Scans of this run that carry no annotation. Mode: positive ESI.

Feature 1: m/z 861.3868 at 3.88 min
- 861.385|100
- 859.481|4
- 859.312|1
- 858.473|3
- 858.421|1
- 858.115|1
- 857.884|1
- 857.469|1
- 857.372|1
- 857.116|1
- 853.383|1
- 845.403|1
- 835.381|1
- 742.012|1
- 727.386|1
- 686.865|1
- 636.363|1
- 631.793|1
- 630.788|1
- 600.313|1
- 575.229|1
- 572.222|1
- 527.340|1
- 523.253|1
- 501.189|1
- 473.251|1
- 441.228|1
- 342.201|1

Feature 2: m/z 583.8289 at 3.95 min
- 582.310|27
- 581.997|21
- 581.658|17
- 581.322|46
- 580.795|21
- 528.301|15
- 526.302|37
- 509.272|18
- 453.240|19
- 413.213|18
- 325.185|26
- 324.144|52
- 299.171|22
- 297.198|16
- 297.159|19
- 296.152|16
- 263.138|24
- 251.150|17
- 247.140|17
- 246.124|19
- 244.132|15
- 233.146|17
- 229.154|100
- 229.116|15
- 228.134|22
- 215.139|15
- 213.158|15
- 212.103|18
- 201.123|27
- 200.103|43
- 183.076|17
- 136.074|26
- 129.101|22
- 118.086|25
- 110.072|30
- 86.097|19

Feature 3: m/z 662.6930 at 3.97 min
- 662.693|100
- 660.854|29
- 660.367|48
- 660.316|25
- 551.296|26
- 544.307|14
- 530.260|17
- 527.309|14
- 500.283|13
- 473.253|16
- 458.234|14
- 446.239|25
- 431.199|14
- 430.247|16
- 419.160|14
- 416.259|27
- 415.254|98
- 386.202|16
- 342.201|25
- 342.129|19
- 330.165|13
- 299.174|15
- 298.178|21
- 280.167|18
- 279.172|16
- 263.141|28
- 259.109|13
- 229.153|45
- 229.117|20
- 215.136|41
- 201.123|21
- 175.091|13
- 173.094|43
- 159.089|25
- 145.097|36
- 132.100|13

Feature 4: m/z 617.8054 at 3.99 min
- 617.811|42
- 616.255|16
- 615.348|100
- 573.278|14
- 486.260|14
- 485.259|32
- 467.246|14
- 457.228|16
- 400.116|42
- 391.231|33
- 391.199|15
- 374.224|17
- 358.162|54
- 357.215|15
- 347.152|21
- 343.159|83
- 315.164|20
- 306.150|16
- 302.152|17
- 263.136|39
- 261.146|14
- 245.075|36
- 243.134|56
- 230.076|98
- 229.152|25
- 229.119|26
- 226.154|29
- 215.138|40
- 202.082|41
- 201.085|40
- 187.144|18
- 173.129|14
- 136.074|17
- 132.103|14
- 129.102|18
- 120.080|28

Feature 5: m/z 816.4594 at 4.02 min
- 816.458|100
- 814.440|8
- 799.447|8
- 773.457|7
- 727.418|10
- 709.408|6
- 703.363|9
- 615.327|7
- 614.327|20
- 596.321|18
- 586.335|11
- 568.319|9
- 523.224|7
- 516.289|6
- 515.291|25
- 501.246|20
- 483.233|6
- 473.242|7
- 449.240|9
- 440.235|10
- 428.248|17
- 400.254|9
- 397.203|6
- 368.229|11
- 358.157|7
- 315.163|15
- 314.206|6
- 302.168|8
- 300.166|12
- 297.153|9
- 277.114|6
- 272.172|12
- 229.156|12
- 227.169|6
- 215.138|34
- 159.092|7

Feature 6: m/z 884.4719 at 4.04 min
- 884.468|74
- 881.388|6
- 740.362|24
- 739.363|52
- 722.335|10
- 721.345|17
- 704.337|6
- 694.354|7
- 643.345|31
- 642.344|100
- 641.298|8
- 640.290|37
- 637.367|8
- 625.321|6
- 624.331|6
- 624.295|6
- 623.279|8
- 622.284|18
- 612.291|6
- 512.261|6
- 498.235|7
- 497.234|37
- 437.204|6
- 410.200|7
- 399.163|9
- 398.166|61
- 373.239|6
- 326.150|6
- 287.132|8
- 285.159|9
- 270.107|11
- 245.184|6
- 229.153|6
- 228.134|8
- 215.136|19
- 101.069|6

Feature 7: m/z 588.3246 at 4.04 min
- 588.326|52
- 573.320|29
- 494.261|26
- 457.258|35
- 456.247|23
- 360.206|27
- 359.231|30
- 357.217|20
- 356.216|58
- 345.143|23
- 344.176|47
- 344.149|41
- 343.205|30
- 342.201|86
- 341.215|23
- 326.237|22
- 302.148|35
- 263.137|32
- 261.162|39
- 243.136|28
- 233.163|95
- 231.093|33
- 230.154|20
- 230.119|29
- 229.154|73
- 229.117|100
- 228.136|21
- 227.173|49
- 215.136|56
- 201.125|53
- 199.181|31
- 183.150|21
- 182.083|20
- 159.086|30
- 120.081|70
- 86.095|36

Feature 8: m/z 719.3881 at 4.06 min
- 719.381|29
- 717.862|5
- 717.425|8
- 717.367|7
- 716.410|4
- 716.361|6
- 710.881|8
- 710.371|7
- 661.347|6
- 660.851|11
- 608.369|5
- 607.354|9
- 576.802|9
- 494.277|5
- 490.263|9
- 458.239|5
- 457.245|6
- 456.244|42
- 429.246|15
- 428.251|27
- 391.194|10
- 387.224|15
- 376.218|5
- 344.149|5
- 343.161|26
- 342.203|5
- 328.221|6
- 328.184|7
- 287.179|22
- 286.174|100
- 279.135|9
- 264.143|4
- 263.138|40
- 229.154|12
- 200.141|6
- 169.097|19

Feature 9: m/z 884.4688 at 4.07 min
- 884.475|87
- 882.502|13
- 882.401|13
- 881.602|10
- 881.491|14
- 740.360|10
- 739.361|40
- 721.359|18
- 643.345|30
- 643.255|14
- 642.344|100
- 640.298|32
- 628.329|13
- 622.283|21
- 531.306|14
- 530.302|11
- 516.305|11
- 511.253|15
- 497.235|29
- 458.230|16
- 457.208|13
- 398.166|45
- 387.183|11
- 380.168|12
- 303.163|10
- 287.133|14
- 285.153|11
- 245.184|11
- 244.131|11
- 243.169|14
- 229.154|22
- 226.117|14
- 159.094|12
- 136.074|11
- 132.102|13
- 120.080|12

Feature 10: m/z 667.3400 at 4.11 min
- 665.353|43
- 664.364|22
- 662.081|22
- 658.831|17
- 658.329|13
- 623.317|15
- 610.347|16
- 610.098|14
- 522.315|16
- 473.703|14
- 442.229|19
- 418.262|14
- 397.206|18
- 357.178|21
- 350.216|15
- 332.202|25
- 329.138|19
- 295.177|17
- 284.194|16
- 276.122|14
- 263.136|40
- 258.113|13
- 245.126|17
- 242.153|18
- 233.143|15
- 230.117|35
- 229.153|100
- 229.113|15
- 227.175|24
- 215.139|29
- 214.119|31
- 187.070|18
- 183.145|14
- 166.088|24
- 136.074|43
- 120.080|26

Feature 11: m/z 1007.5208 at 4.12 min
- 1007.515|95
- 1005.563|14
- 1005.481|19
- 1004.557|26
- 1003.553|37
- 1002.550|5
- 914.511|5
- 907.451|9
- 898.452|4
- 897.471|5
- 897.416|6
- 896.431|23
- 877.451|5
- 876.976|5
- 876.458|7
- 875.947|6
- 843.839|6
- 827.457|5
- 801.436|6
- 760.963|5
- 756.435|4
- 737.360|5
- 726.407|5
- 657.349|9
- 656.336|9
- 636.334|5
- 586.309|33
- 585.300|100
- 579.302|4
- 544.259|7
- 518.264|4
- 323.168|18
- 264.141|5
- 263.137|24
- 229.153|7

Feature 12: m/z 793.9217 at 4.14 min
- 792.376|17
- 791.936|11
- 791.421|37
- 790.440|100
- 789.436|10
- 777.391|19
- 776.380|23
- 750.411|12
- 727.882|13
- 662.322|21
- 659.362|18
- 658.344|10
- 645.294|25
- 633.257|9
- 576.260|9
- 565.293|25
- 548.280|10
- 546.281|9
- 530.311|11
- 529.308|15
- 528.301|15
- 505.226|24
- 434.202|22
- 418.225|12
- 417.228|17
- 416.218|11
- 415.250|9
- 415.218|13
- 376.178|11
- 374.227|10
- 289.187|13
- 279.134|9
- 277.117|16
- 263.139|10
- 243.130|14
- 229.151|24

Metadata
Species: Homo sapiens
Instrument: maXis
Material: sputum
Extract: ethyl acetate and methanol
Clinical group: cystic fibrosis
Method: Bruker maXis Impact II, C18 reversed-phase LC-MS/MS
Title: Longitudinal CF Sputum Samples
Accession: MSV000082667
